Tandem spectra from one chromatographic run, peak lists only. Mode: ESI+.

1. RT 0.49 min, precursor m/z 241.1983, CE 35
mz,intensity
55.0542,2
58.9851,1
59.0311,2
62.9896,1
67.0542,2
69.0698,2
73.0468,1
75.0260,73
77.0416,3
79.0543,1
81.0699,2
83.0854,2
93.0365,100
93.0697,1
95.0854,4
97.1012,2
107.0855,1
109.1012,3
115.0573,7
119.0525,3
135.1167,1
169.9332,2
213.1670,7
223.1883,1
225.0435,5
227.0222,2
241.1987,42

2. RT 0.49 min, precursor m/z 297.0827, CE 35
mz,intensity
61.0104,1
73.0468,30
75.0261,1
79.0210,1
91.0574,29
209.0118,3
223.0274,3
225.0434,26
227.0229,7
229.0019,6
265.0202,12
266.9996,94
268.9789,3
281.0515,43
283.0309,100
285.0103,3

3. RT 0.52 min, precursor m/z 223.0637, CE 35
mz,intensity
53.9626,3
56.8985,2
73.0467,13
74.0463,4
91.0575,9
92.0606,5
96.9376,13
109.9692,5
114.9482,24
127.9801,3
132.9588,13
137.9642,24
151.0247,3
155.9749,30
156.9828,14
159.9456,9
170.0345,3
174.9935,3
177.9569,15
182.9621,8
186.8385,2
192.0009,7
197.9752,4
200.9725,14
205.8917,3
208.0326,12
209.0117,14
210.0119,100
211.9911,7
215.9859,3

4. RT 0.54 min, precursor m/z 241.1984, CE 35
mz,intensity
55.0541,2
55.9344,1
57.0698,2
59.0311,2
62.9895,3
67.0542,2
69.0698,2
75.0260,64
77.0052,1
77.0418,2
81.0002,1
81.0697,3
83.0855,1
93.0365,100
93.0699,1
95.0856,3
97.1009,1
107.0523,1
109.1011,2
115.0572,9
119.0523,2
120.9341,1
129.0731,2
169.9326,2
213.1671,8
223.1880,1
225.0434,6
241.1987,40

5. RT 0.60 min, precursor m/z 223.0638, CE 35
mz,intensity
55.0542,3
57.0336,3
57.0699,5
61.0105,2
67.0541,2
73.0468,13
75.0261,6
79.0541,4
81.0699,3
84.9676,3
91.0574,11
92.0607,3
93.0365,8
95.0855,7
105.0337,5
107.0855,4
109.1011,3
114.9221,2
123.0806,3
151.0247,3
169.0349,3
183.9230,3
191.0013,7
192.9805,3
207.0327,12
209.0120,100
211.0090,60
214.0326,3
214.0649,3

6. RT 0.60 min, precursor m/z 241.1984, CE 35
mz,intensity
55.0541,2
57.0698,1
59.0310,2
61.0103,1
67.0542,2
69.0698,3
73.0467,2
75.0260,79
77.0417,3
81.0698,3
83.0854,2
91.0574,1
93.0365,100
95.0855,2
97.1011,2
109.1011,2
115.0573,10
119.0522,3
121.1015,2
123.0549,1
129.0731,2
135.1169,1
139.1858,1
169.9332,2
171.0392,1
179.9913,1
199.2000,1
213.1671,8
223.1879,2
225.0435,5
241.1987,43

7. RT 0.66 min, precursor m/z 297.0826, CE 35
mz,intensity
61.0105,1
73.0469,20
75.0260,1
91.0574,28
209.0118,2
223.0281,2
225.0433,23
227.0226,5
229.0021,5
265.0199,6
266.9995,66
268.9787,2
281.0513,19
283.0308,100
285.0099,3

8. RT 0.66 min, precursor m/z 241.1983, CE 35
mz,intensity
55.0543,2
57.0698,2
59.0311,3
69.0699,2
75.0260,68
77.0417,1
81.0003,1
81.0699,2
93.0366,100
95.0854,4
97.1012,2
109.1010,2
115.0574,7
119.0522,3
128.1571,1
129.0729,1
135.1168,2
171.1979,1
188.8171,1
213.1672,7
223.0652,1
225.0434,7
227.0222,1
232.2430,1
241.1987,45

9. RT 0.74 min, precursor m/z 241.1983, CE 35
mz,intensity
55.0542,2
57.0698,1
59.0311,2
61.0102,1
62.9897,2
66.9284,1
67.0543,1
69.0698,2
75.0260,75
77.0418,2
81.0698,2
84.9600,1
93.0365,100
93.0697,2
95.0855,2
115.0572,9
119.0525,2
121.1010,1
129.0729,2
186.0022,1
200.9722,2
209.0116,1
212.9358,2
213.1672,6
218.9841,3
223.0828,1
223.1322,1
223.1878,1
225.0437,4
241.1987,37

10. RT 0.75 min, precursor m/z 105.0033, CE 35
mz,intensity
68.9822,12
86.9928,68
95.0492,1
105.0034,100

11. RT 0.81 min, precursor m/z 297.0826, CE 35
mz,intensity
73.0467,29
75.0260,1
91.0573,20
207.0321,2
209.0117,4
223.0277,2
225.0433,23
227.0226,5
229.0019,4
248.9883,3
251.0020,1
265.0202,20
266.9995,76
268.9784,2
281.0516,100
283.0309,76
285.0102,3
297.0834,1

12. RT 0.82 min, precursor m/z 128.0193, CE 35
mz,intensity
56.0494,5
60.9864,1
60.9952,1
68.9520,3
70.9796,16
78.9970,5
84.0113,12
84.0443,11
84.0807,2
87.9935,1
88.9525,1
88.9902,61
97.0075,15
100.0243,3
102.0219,68
105.0033,2
106.0040,2
107.0008,100
112.0062,6
120.0325,21
125.0114,12

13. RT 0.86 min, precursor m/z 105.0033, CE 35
mz,intensity
68.9821,10
86.9927,59
95.0491,1
105.0033,100

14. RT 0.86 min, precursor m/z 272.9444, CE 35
mz,intensity
90.9766,100
118.9716,2
204.9573,13

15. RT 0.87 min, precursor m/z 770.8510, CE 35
mz,intensity
90.9767,19
158.9643,37
226.9521,100
294.9397,4
362.9273,39
430.9148,41
498.9023,8
566.8896,4
634.8770,2
702.8645,2

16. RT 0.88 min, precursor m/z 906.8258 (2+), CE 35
mz,intensity
158.9642,20
226.9520,100
294.9396,5
362.9272,34
430.9146,38
498.9023,26
566.8897,25
634.8769,15
702.8646,9
770.8517,4
838.8388,3
906.8259,3
974.8135,2
1042.8009,2
1110.7870,1

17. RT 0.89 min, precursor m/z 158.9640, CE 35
mz,intensity
88.0757,1
90.9766,100
131.1179,7

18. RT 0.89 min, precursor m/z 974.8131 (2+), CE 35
mz,intensity
158.9643,19
226.9521,100
294.9398,5
362.9274,36
430.9149,42
498.9027,17
566.8903,32
634.8777,20
702.8653,18
770.8528,8
838.8402,4
906.8274,4
974.8149,3
1042.8021,4
1110.7897,3
1178.7771,2
1246.7650,1

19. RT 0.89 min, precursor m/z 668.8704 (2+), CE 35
mz,intensity
158.9643,30
226.9521,100
227.9553,2
294.9397,4
362.9273,28
363.9308,1
430.9148,28
431.9182,2
498.9026,9
566.8900,11
634.8773,7
702.8648,7
770.8524,4
838.8396,1

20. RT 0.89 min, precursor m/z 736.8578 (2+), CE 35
mz,intensity
158.9643,26
178.2847,1
226.9521,100
227.9551,3
294.9397,5
362.9273,30
363.9307,2
430.9148,30
431.9180,2
498.9024,10
566.8899,11
567.8932,1
634.8773,9
702.8649,11
703.8686,1
770.8522,7
838.8392,5
906.8260,2

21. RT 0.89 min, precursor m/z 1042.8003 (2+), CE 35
mz,intensity
158.9643,19
178.2866,1
226.9521,100
227.9552,1
294.9398,5
362.9275,39
430.9150,39
431.9181,1
498.9027,18
566.8903,22
634.8779,23
702.8654,24
770.8529,13
838.8401,7
906.8275,6
974.8155,5
1008.8089,1
1042.8024,6
1076.7968,1
1110.7899,6
1178.7771,5
1246.7645,4
1314.7522,2
1382.7394,2

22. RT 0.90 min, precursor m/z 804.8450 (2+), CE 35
mz,intensity
158.9642,26
226.9520,100
227.9551,3
294.9396,5
362.9273,32
363.9306,2
430.9148,35
431.9180,2
498.9025,12
566.8900,11
634.8774,9
702.8651,12
703.8687,1
770.8524,10
771.8560,1
838.8396,9
839.8427,1
906.8267,5
974.8146,3
1042.8020,1

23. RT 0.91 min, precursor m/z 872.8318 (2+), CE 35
mz,intensity
158.9641,25
178.2842,2
226.9519,100
227.9552,3
294.9395,5
362.9270,32
363.9303,2
430.9145,36
431.9178,2
498.9021,14
566.8893,13
567.8922,1
634.8768,9
702.8642,12
703.8674,1
770.8516,12
771.8555,1
838.8389,10
839.8416,2
906.8259,9
907.8309,1
974.8132,6
1042.8002,4
1110.7871,3

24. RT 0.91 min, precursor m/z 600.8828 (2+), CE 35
mz,intensity
158.9642,32
226.9520,100
227.9553,3
294.9396,4
362.9272,28
363.9305,1
430.9145,27
431.9175,1
498.9022,8
566.8895,9
634.8768,5
702.8641,3

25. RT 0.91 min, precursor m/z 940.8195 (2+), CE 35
mz,intensity
158.9642,22
178.2858,2
226.9520,100
227.9552,3
294.9396,5
362.9272,33
363.9300,1
430.9146,40
431.9178,2
498.9023,15
566.8896,15
567.8937,1
634.8770,11
702.8645,12
703.8674,1
770.8517,10
838.8391,10
839.8411,1
906.8261,11
907.8304,1
974.8138,9
1042.8005,8
1110.7880,7
1111.7921,1
1178.7744,4
1246.7631,2

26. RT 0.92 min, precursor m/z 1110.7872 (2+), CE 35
mz,intensity
158.9642,19
178.2865,1
226.9521,100
227.9553,1
294.9397,5
362.9274,40
430.9149,42
431.9181,1
498.9027,15
566.8903,23
634.8777,20
702.8654,29
770.8528,19
838.8401,12
906.8275,7
974.8151,6
1008.8091,1
1042.8021,7
1076.7961,2
1110.7897,7
1144.7834,2
1178.7772,7
1246.7649,6
1314.7520,5
1382.7389,4
1450.7267,3
1518.7140,1

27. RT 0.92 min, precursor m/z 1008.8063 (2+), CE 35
mz,intensity
158.9642,21
178.2815,2
226.9521,100
227.9552,3
242.9260,2
294.9398,5
362.9274,37
363.9307,2
430.9149,41
431.9180,2
498.9027,17
499.9062,1
566.8903,18
567.8937,1
634.8777,13
635.8811,1
702.8652,14
703.8695,1
770.8527,10
771.8569,1
838.8400,10
839.8423,1
906.8273,10
907.8313,1
974.8151,9
975.8186,1
1042.8020,10
1043.8062,1
1110.7892,10
1111.7913,2
1178.7772,8
1179.7815,1
1246.7645,6
1314.7522,4
1382.7375,2

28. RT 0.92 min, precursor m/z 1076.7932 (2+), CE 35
mz,intensity
158.9641,20
226.9519,100
227.9550,2
242.9259,3
294.9395,5
362.9271,37
363.9304,1
430.9145,43
431.9179,2
498.9022,17
566.8896,19
634.8768,15
702.8646,17
703.8683,1
770.8519,12
771.8558,1
838.8392,10
906.8262,9
974.8142,7
1042.8004,9
1110.7878,10
1111.7908,2
1178.7749,10
1179.7775,1
1246.7631,9
1247.7672,1
1314.7501,7
1315.7538,1
1382.7368,5
1450.7249,2
1518.7118,1

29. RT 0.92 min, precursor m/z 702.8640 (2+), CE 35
mz,intensity
158.9642,28
226.9520,100
294.9395,5
362.9270,32
430.9143,47
498.9019,8
566.8892,4
634.8761,2
702.8640,2
770.8510,1

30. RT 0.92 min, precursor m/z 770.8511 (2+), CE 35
mz,intensity
158.9642,25
226.9518,100
294.9394,4
362.9268,35
430.9142,44
498.9017,17
566.8888,8
634.8761,3
702.8632,3
770.8501,2
838.8374,1

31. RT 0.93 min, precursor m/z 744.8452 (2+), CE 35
mz,intensity
149.6177,1
158.9642,26
174.9383,9
200.9526,14
226.9520,100
227.9554,3
242.9260,51
243.9294,2
294.9397,5
310.9135,4
336.9279,9
362.9272,31
363.9304,2
378.9013,14
404.9153,4
430.9148,33
431.9182,3
446.8889,13
472.9030,6
498.9024,12
514.8763,5
540.8903,3
566.8900,14
567.8935,1
582.8638,6
634.8773,11
650.8511,5
702.8650,14
703.8681,2
718.8390,5
770.8521,10
786.8262,3
838.8395,6
854.8142,2
906.8262,3
922.8010,1

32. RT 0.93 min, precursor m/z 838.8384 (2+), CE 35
mz,intensity
158.9642,23
178.2876,2
226.9520,100
294.9395,5
362.9271,30
430.9145,50
498.9021,17
566.8894,20
634.8766,9
702.8644,5
770.8521,2
906.8241,1

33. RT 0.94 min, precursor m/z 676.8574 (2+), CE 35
mz,intensity
149.6073,3
149.6159,4
149.6255,3
149.6343,3
158.9642,32
174.9383,10
200.9525,15
216.9236,2
218.9199,2
226.9520,100
227.9555,3
242.9260,54
254.8998,3
283.0705,8
294.9395,4
310.9135,4
322.8874,4
336.9279,7
362.9271,30
378.9011,12
390.8753,2
404.9153,6
430.9144,26
446.8885,9
458.8628,2
472.9028,5
498.9021,10
514.8761,5
566.8890,12
582.8630,5
634.8762,10
650.8503,3
702.8638,10
718.8387,3
770.8513,5
786.8298,2

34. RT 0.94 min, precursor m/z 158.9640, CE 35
mz,intensity
90.9765,100
131.1179,1

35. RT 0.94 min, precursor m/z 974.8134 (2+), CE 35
mz,intensity
158.9641,20
216.9229,3
226.9518,100
234.8939,1
242.9259,2
244.8712,1
254.8995,1
283.0705,2
294.9394,6
312.8584,3
314.8555,2
322.8870,3
362.9269,34
380.8455,1
430.9142,35
440.8009,1
448.8327,1
498.7614,2
498.9018,17
506.7917,1
508.7890,2
516.8205,1
566.7473,3
566.8890,32
574.7782,2
576.7755,3
584.8105,2
634.8763,20
702.7214,2
702.8640,15
712.7495,1
770.7101,3
770.8503,5
780.7378,1
838.6978,3
838.8391,1

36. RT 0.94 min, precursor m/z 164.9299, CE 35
mz,intensity
62.9817,56
164.9303,100

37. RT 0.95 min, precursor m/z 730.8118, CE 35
mz,intensity
90.9773,5
158.9654,4
186.9138,30
204.9245,2
216.9247,5
226.9539,7
232.8992,1
242.9281,2
254.8700,1
254.8784,3
254.9020,100
283.0728,4
312.8617,1
322.8565,2
322.8667,4
322.8902,87
368.8492,1
384.8240,1
390.8784,21
400.8323,1
458.8271,1
458.8667,40
486.8145,1
526.7825,2
526.8055,1
526.8549,56
594.8431,13

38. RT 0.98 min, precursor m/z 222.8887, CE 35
mz,intensity
62.9817,6
73.0467,7
91.0573,4
96.9217,3
151.0243,2
164.9301,100
169.0348,1
191.0012,4
196.9756,2
207.0324,5
209.0119,50
210.9911,2
214.9860,1

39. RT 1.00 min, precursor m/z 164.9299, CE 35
mz,intensity
62.9817,54
67.0542,1
79.0541,1
81.0698,2
91.0542,1
95.0491,1
95.0855,1
119.0856,1
123.0553,1
123.0806,1
136.0621,1
137.0713,1
164.9302,100

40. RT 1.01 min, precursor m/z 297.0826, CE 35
mz,intensity
59.0605,9
61.0105,1
73.0469,34
75.0261,1
91.0575,25
164.9301,2
180.9043,5
207.0324,1
209.0118,4
223.0276,3
225.0434,24
227.0226,5
229.0019,5
239.1064,4
248.9891,3
265.0201,22
266.9994,85
268.9793,2
281.0514,100
283.0308,93
285.0097,3

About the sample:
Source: Homo sapiens
Mass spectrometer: Thermo Orbitrap Fusion Lumos Tribrid
Clinical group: leukemia
Method: reversed-phase positive mode
Material: pre-infusion CD19 CAR-T cells
Sample: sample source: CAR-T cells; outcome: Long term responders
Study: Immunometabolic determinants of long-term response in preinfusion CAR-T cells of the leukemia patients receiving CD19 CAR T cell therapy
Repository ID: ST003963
